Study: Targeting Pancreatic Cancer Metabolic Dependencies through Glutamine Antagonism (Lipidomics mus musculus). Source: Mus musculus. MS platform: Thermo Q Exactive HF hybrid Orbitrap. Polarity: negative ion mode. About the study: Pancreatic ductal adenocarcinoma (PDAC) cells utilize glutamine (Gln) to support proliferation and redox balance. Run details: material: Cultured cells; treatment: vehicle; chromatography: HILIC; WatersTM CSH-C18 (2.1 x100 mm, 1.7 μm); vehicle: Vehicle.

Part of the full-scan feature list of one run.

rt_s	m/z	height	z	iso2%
1161	522.2927	2.5e4	-	-
1161	405.2248	2.5e4	-	-
1161	453.2715	2.5e4	-	-
1161	481.2663	2.5e4	-	-
1161	460.2562	2.5e4	-	-
1161	401.2189	2.5e4	-	-
1161	483.2456	2.5e4	-	-
1161	383.2293	2.5e4	-	-
1161	461.2402	2.5e4	-	-
1161	407.2655	2.4e4	-	-
1161	396.2244	2.4e4	-	-
1161	397.2087	2.4e4	-	-
1161	482.2614	2.4e4	-	-
1161	435.2352	2.4e4	-	-
1161	387.2145	2.4e4	-	-
1161	437.2764	2.4e4	-	-
1161	419.2406	2.4e4	-	-
1161	370.2242	2.4e4	-	-
1161	439.2557	2.3e4	-	-
1161	480.2821	2.3e4	-	-
1161	434.2766	2.3e4	-	-
1161	404.2661	2.2e4	-	-
1161	469.2663	2.2e4	-	-
1161	419.2659	2.2e4	-	-
1161	464.2871	2.2e4	-	-
1161	410.2401	2.2e4	-	-
1161	362.2554	2.2e4	-	-
1161	352.2346	2.2e4	-	-
1161	354.1929	2.2e4	-	-
1161	408.2609	2.1e4	-	-
1161	366.2501	2.1e4	-	-
1161	355.1979	2.1e4	-	-
1161	455.2509	2.1e4	-	-
1161	392.2661	2.1e4	-	-
1161	371.2083	2.1e4	-	-
1161	452.2148	2.1e4	-	-
1161	377.2298	2.1e4	-	-
1161	355.1881	2.0e4	-	-
1161	433.2197	2.0e4	-	-
1161	447.2354	2.0e4	-	-
1161	454.2665	2.0e4	-	-
1161	447.2612	2.0e4	-	-
1161	491.2618	2.0e4	-	-
1161	422.2768	2.0e4	-	-
1161	402.1776	2.0e4	-	-
1161	433.2561	2.0e4	-	-
1161	417.2503	2.0e4	-	-
1161	438.2714	2.0e4	-	-
1161	391.2457	2.0e4	-	-
1161	382.2087	2.0e4	-	-
1161	442.2455	2.0e4	-	-
1161	479.2870	2.0e4	-	-
1161	363.2142	2.0e4	-	-
1161	411.2605	1.9e4	-	-
1161	476.2872	1.9e4	-	-
1161	471.2456	1.9e4	-	-
1161	372.2398	1.9e4	-	-
1161	412.2194	1.9e4	-	-
1161	383.1932	1.9e4	-	-
1161	495.2821	1.9e4	-	-
1161	403.2456	1.9e4	-	-
1161	483.2819	1.9e4	-	-
1161	467.2870	1.9e4	-	-
1161	504.2824	1.9e4	-	-
1161	449.2766	1.9e4	-	-
1161	477.2825	1.9e4	-	-
1161	426.2352	1.9e4	-	-
1161	499.2772	1.8e4	-	-
1161	391.2708	1.8e4	-	-
1161	478.3030	1.8e4	-	-
1161	385.1985	1.8e4	-	-
1161	506.2977	1.8e4	-	-
1161	427.2194	1.8e4	-	-
1161	448.2924	1.8e4	-	-
1161	379.2090	1.8e4	-	-
1161	415.2096	1.8e4	-	-
1161	507.2929	1.8e4	-	-
1161	485.2613	1.7e4	-	-
1161	489.2826	1.7e4	-	-
1161	369.2135	1.7e4	-	-
1161	467.2615	1.7e4	-	-
1161	379.2707	1.7e4	-	-
1161	395.2654	1.7e4	-	-
1161	417.2615	1.7e4	-	-
1161	399.2241	1.7e4	-	-
1161	468.2819	1.6e4	-	-
1161	446.2767	1.6e4	-	-
1161	452.2873	1.6e4	-	-
1161	389.2553	1.6e4	-	-
1161	374.2554	1.6e4	-	-
1161	437.2505	1.6e4	-	-
1161	509.2975	1.6e4	-	-
1161	387.2398	1.6e4	-	-
1161	379.2454	1.6e4	-	-
1161	413.2398	1.6e4	-	-
1161	490.3030	1.5e4	-	-
1161	405.2613	1.5e4	-	-
1161	421.2817	1.5e4	-	-
1161	443.2507	1.5e4	-	-
1161	445.2562	1.5e4	-	-
1161	435.2715	1.5e4	-	-
1161	456.2457	1.5e4	-	-
1161	497.2978	1.5e4	-	-
1161	368.2084	1.5e4	-	-
1161	484.2770	1.5e4	-	-
1161	513.2925	1.5e4	-	-
1161	385.2244	1.5e4	-	-
1161	413.2302	1.4e4	-	-
1161	423.2351	1.4e4	-	-
1161	457.2667	1.4e4	-	-
1161	481.2773	1.4e4	-	-
1161	405.1887	1.3e4	-	-
1161	451.2922	1.3e4	-	-
1161	418.2820	1.3e4	-	-
1161	476.2615	1.3e4	-	-
1161	416.2663	1.3e4	-	-
1161	406.2818	1.3e4	-	-
1161	471.2823	1.2e4	-	-
1161	359.2447	1.2e4	-	-
1161	376.2710	1.2e4	-	-
1161	449.2873	1.1e4	-	-
1164	466.8171	1.3e4	-	-
1164	373.9859	1.2e4	-	-
1164	420.0284	1.2e4	-	-
1164	359.9701	8.7e3	-	-
1164	369.2402	7.4e3	-	-
1166	381.1003	8.5e3	-	-
1166	411.1109	6.9e3	-	-
1168	964.9171	8.1e3	-	-
1168	429.0061	7.8e3	-	-
1168	385.0956	7.6e3	-	-
1168	360.0887	6.9e3	-	-
1168	431.1373	6.7e3	-	-
1169	478.8675	1.6e4	-	-
1169	484.7901	1.2e4	-	-
1169	384.1122	9.7e3	-	-
1169	362.0919	9.3e3	-	-
1169	357.9327	7.8e3	-	-
1170	453.7871	2.0e4	-	-
1170	482.7897	1.8e4	-	-
1170	410.7896	1.2e4	-	-
1170	390.9793	1.2e4	-	-
1170	505.8784	8.8e3	-	-
1170	414.9906	8.3e3	-	-
1170	429.9902	8.0e3	-	-
1170	402.9546	7.3e3	-	-
1170	422.8051	7.0e3	-	-
1170	533.9098	6.6e3	-	-
1172	359.9483	4.2e4	-	-
1172	417.9904	1.7e4	-	-
1172	405.9539	1.7e4	-	-
1172	424.7843	1.5e4	-	-
1172	401.9590	1.2e4	-	-
1172	374.9591	1.2e4	-	-
1172	537.9050	1.1e4	-	-
1172	430.9854	1.1e4	-	-
1172	385.9641	1.1e4	-	-
1172	507.8941	1.0e4	-	-
1172	358.9278	1.0e4	-	-
1172	554.7196	9.5e3	-	-
1172	371.9846	9.3e3	-	-
1172	388.9518	8.6e3	-	-
1172	364.9270	8.5e3	-	-
1172	498.7848	7.7e3	-	-
1172	377.9350	7.5e3	-	-
1172	350.8960	7.1e3	-	-
1172	455.7876	7.1e3	-	-
1172	359.9121	7.0e3	-	-
1172	399.9798	7.0e3	-	-
1172	432.0425	6.6e3	-	-
1172	390.9541	6.4e3	-	-
1173	408.7892	4.5e4	-	-
1173	361.9639	3.7e4	-	-
1173	405.9902	3.2e4	-	-
1173	361.9276	2.2e4	-	-
1173	362.9116	2.1e4	-	-
1173	535.9255	2.0e4	-	-
1173	373.9639	1.9e4	-	-
1173	378.9429	1.9e4	-	-
1173	387.9637	1.6e4	-	-
1173	535.8893	1.6e4	-	-
1173	374.0002	1.5e4	-	-
1173	523.8890	1.4e4	-	-
1173	549.9414	1.4e4	-	-
1173	521.9094	1.4e4	-	-
1173	377.9225	1.2e4	-	-
1173	521.8734	1.2e4	-	-
1173	388.9752	1.1e4	-	-
1173	373.9478	1.1e4	-	-
1173	356.0812	1.1e4	-	-
1173	359.9848	1.0e4	-	-
1173	364.7993	1.0e4	-	-
1173	443.0218	9.9e3	-	-
1173	362.9479	9.5e3	-	-
1173	418.1419	9.3e3	-	-
1173	374.9840	9.1e3	-	-
1173	406.7940	8.9e3	3	-
1173	360.9563	8.4e3	-	-
1173	370.9645	8.1e3	-	-
1173	421.0013	8.1e3	-	-
1173	417.0066	7.7e3	-	-
1173	418.9859	7.7e3	-	-
1173	374.1283	7.6e3	-	-
1173	363.9069	7.6e3	-	-
1173	390.9435	7.4e3	-	-
1173	359.0926	7.4e3	-	-
1173	376.9632	7.3e3	-	-
1173	370.0968	7.2e3	-	-
1173	364.8905	6.9e3	-	-
1173	414.9541	6.8e3	-	-
1173	474.0165	6.6e3	-	-
1174	404.0108	6.4e4	1	24
1174	375.9795	5.5e4	-	-
1174	377.9587	5.4e4	-	-
1174	391.9746	5.3e4	-	-
1174	387.9797	3.1e4	1	38
1174	420.0060	2.9e4	-	-
1174	401.9952	2.9e4	1	29
1174	403.9745	2.8e4	-	-
1174	377.1152	2.3e4	-	-
1174	378.1230	2.2e4	-	-
1174	400.1312	2.2e4	-	-
1174	363.0995	2.2e4	-	-
1174	359.1047	2.2e4	-	-
1174	364.1074	2.0e4	-	-
1174	386.1157	1.9e4	-	-
1174	363.9434	1.9e4	-	-
1174	372.0999	1.8e4	-	-
1174	434.9933	1.8e4	-	-
1174	362.1283	1.8e4	-	-
1174	415.9748	1.8e4	-	-
1174	414.1470	1.7e4	-	-
1174	391.9383	1.7e4	-	-
1174	370.1205	1.7e4	-	-
1174	436.0009	1.6e4	-	-
1174	384.1364	1.6e4	-	-
1174	387.1363	1.6e4	-	-
1174	418.9985	1.6e4	-	-
1174	433.9853	1.6e4	-	-
1174	360.1127	1.6e4	-	-
1174	449.0085	1.6e4	-	-
1174	382.1207	1.6e4	-	-
1174	398.1155	1.6e4	-	-
1174	388.1315	1.5e4	-	-
1174	358.0843	1.5e4	-	-
1174	450.0167	1.5e4	-	-
1174	374.9476	1.5e4	-	-
1174	377.1389	1.5e4	-	-
1174	388.9630	1.5e4	-	-
1174	412.1313	1.5e4	-	-
1174	368.1048	1.4e4	-	-
1174	428.1624	1.4e4	-	-
1174	361.0840	1.4e4	-	-
1174	432.0059	1.4e4	-	-
1174	416.9700	1.4e4	-	-
1174	374.1156	1.4e4	-	-
1174	416.0112	1.3e4	-	-
1174	393.9539	1.3e4	-	-
1174	376.9273	1.3e4	-	-
1174	358.1208	1.3e4	-	-
1174	448.0011	1.3e4	-	-
1174	402.1470	1.3e4	-	-
1174	358.0970	1.3e4	-	-
1174	402.0315	1.3e4	-	-
1174	418.0268	1.3e4	-	-
1174	434.0216	1.3e4	-	-
1174	360.9325	1.2e4	-	-
1174	398.1517	1.2e4	-	-
1174	447.0295	1.2e4	-	-
1174	354.0893	1.2e4	-	-
1174	363.1232	1.2e4	-	-
1174	399.1472	1.2e4	-	-
1174	416.1627	1.2e4	-	-
1174	387.9435	1.1e4	-	-
1174	458.1730	1.1e4	-	-
1174	387.9999	1.1e4	-	-
1174	360.1001	1.1e4	-	-
1174	366.8698	1.1e4	-	-
1174	385.1316	1.1e4	-	-
1174	372.1126	1.1e4	-	-
1174	383.1159	1.1e4	-	-
1174	430.1781	1.1e4	-	-
1174	359.0683	1.1e4	-	-
1174	421.9854	1.1e4	-	-
1174	462.0168	1.1e4	-	-
1174	411.1472	1.1e4	-	-
1174	401.1153	1.1e4	-	-
1174	448.0374	1.1e4	-	-
1174	426.1471	1.1e4	-	-
1174	460.1889	1.0e4	-	-
1174	446.0217	1.0e4	-	-
1174	355.0848	1.0e4	-	-
1174	365.1048	1.0e4	-	-
1174	357.1132	1.0e4	-	-
1174	396.1360	1.0e4	-	-
1174	431.1622	9.9e3	-	-
1174	395.1156	9.9e3	-	-
1174	392.1390	9.9e3	-	-
1174	431.9696	9.8e3	-	-
1174	472.1886	9.8e3	-	-
1174	407.9695	9.7e3	-	-
1174	446.9935	9.7e3	-	-
1174	370.0843	9.6e3	-	-
1174	399.1108	9.6e3	-	-
1174	443.1733	9.6e3	-	-
1174	446.1730	9.6e3	-	-
1174	361.0965	9.6e3	-	-
1174	409.1313	9.5e3	-	-
1174	435.1570	9.5e3	-	-
1174	460.0374	9.5e3	-	-
1174	356.0686	9.5e3	-	-
1174	415.1427	9.4e3	-	-
1174	373.9277	9.3e3	-	-
1174	428.1262	9.3e3	-	-
1174	486.2044	9.3e3	-	-
1174	385.0842	9.2e3	-	-
1174	420.9781	9.1e3	-	-
1174	361.9487	9.1e3	-	-
1174	461.0455	9.0e3	-	-
1174	397.1315	9.0e3	-	-
1174	353.1052	9.0e3	-	-
1174	456.1937	8.9e3	-	-
1174	360.0764	8.8e3	-	-
1174	352.1098	8.8e3	-	-
1174	388.0951	8.8e3	-	-
1174	445.0008	8.8e3	-	-
1174	393.9906	8.7e3	-	-
1174	413.1269	8.6e3	-	-
1174	369.1003	8.5e3	-	-
1174	407.9903	8.5e3	-	-
1174	389.1274	8.5e3	-	-
1174	357.9691	8.4e3	-	-
1174	459.1683	8.4e3	-	-
1174	394.1188	8.3e3	-	-
1174	363.9640	8.3e3	-	-
1174	420.1575	8.2e3	-	-
1174	580.9235	8.2e3	-	-
1174	357.1254	8.2e3	-	-
1174	355.0973	8.2e3	-	-
1174	462.0532	8.2e3	-	-
1174	404.9699	8.1e3	-	-
1174	368.0685	8.1e3	-	-
1174	445.9854	8.1e3	-	-
1174	355.1099	8.0e3	-	-
1174	537.9258	8.0e3	-	-
1174	406.9854	7.9e3	-	-
1174	476.0319	7.9e3	-	-
1174	424.1676	7.8e3	-	-
1174	412.1674	7.8e3	-	-
1174	363.0632	7.7e3	-	-
1174	439.1419	7.7e3	-	-
1174	402.0153	7.7e3	-	-
1174	432.9776	7.7e3	-	-
1174	445.1527	7.7e3	-	-
1174	399.1359	7.5e3	-	-
1174	374.9355	7.4e3	-	-
1174	360.9685	7.2e3	-	-
1174	449.1727	7.2e3	-	-
1174	391.1550	7.1e3	-	-
1174	476.0552	7.1e3	-	-
1174	410.1154	6.9e3	-	-
1174	400.0951	6.9e3	-	-
1174	402.1228	6.8e3	-	-
1174	388.1075	6.8e3	-	-
1174	456.1576	6.8e3	-	-
1174	380.1041	6.6e3	-	-
1174	433.0013	6.5e3	-	-
1174	473.1838	6.5e3	-	-
1176	361.1203	4.1e4	-	-
1176	356.1050	2.7e4	-	-
1176	375.1359	2.1e4	-	-
1176	373.1203	1.9e4	-	-
1176	401.1634	1.9e4	-	-
1176	391.1311	1.8e4	-	-
1176	352.8544	1.8e4	-	-
1176	405.1465	1.7e4	-	-
1176	403.1310	1.7e4	1	-
1176	389.1155	1.5e4	-	-
1176	375.0996	1.5e4	-	-
1176	384.1001	1.4e4	-	-
1176	357.1003	1.4e4	-	-
1176	419.9696	1.3e4	-	-
1176	393.9744	1.3e4	-	-
1176	357.0892	1.3e4	-	-
1176	377.9796	1.3e4	-	-
1176	419.1623	1.2e4	-	-
1176	402.1106	1.2e4	-	-
1176	444.1573	1.2e4	-	-
1176	389.1517	1.2e4	-	-
1176	371.1049	1.2e4	-	-
1176	379.9589	1.2e4	-	-
1176	416.1265	1.2e4	-	-
1176	350.8751	1.2e4	-	-
1176	355.1210	1.2e4	-	-
1176	410.1519	1.2e4	-	-
1176	371.1159	1.2e4	-	-
1176	421.1417	1.2e4	-	-
1176	433.0139	1.1e4	-	-
1176	387.0999	1.1e4	-	-
1176	430.1419	1.1e4	-	-
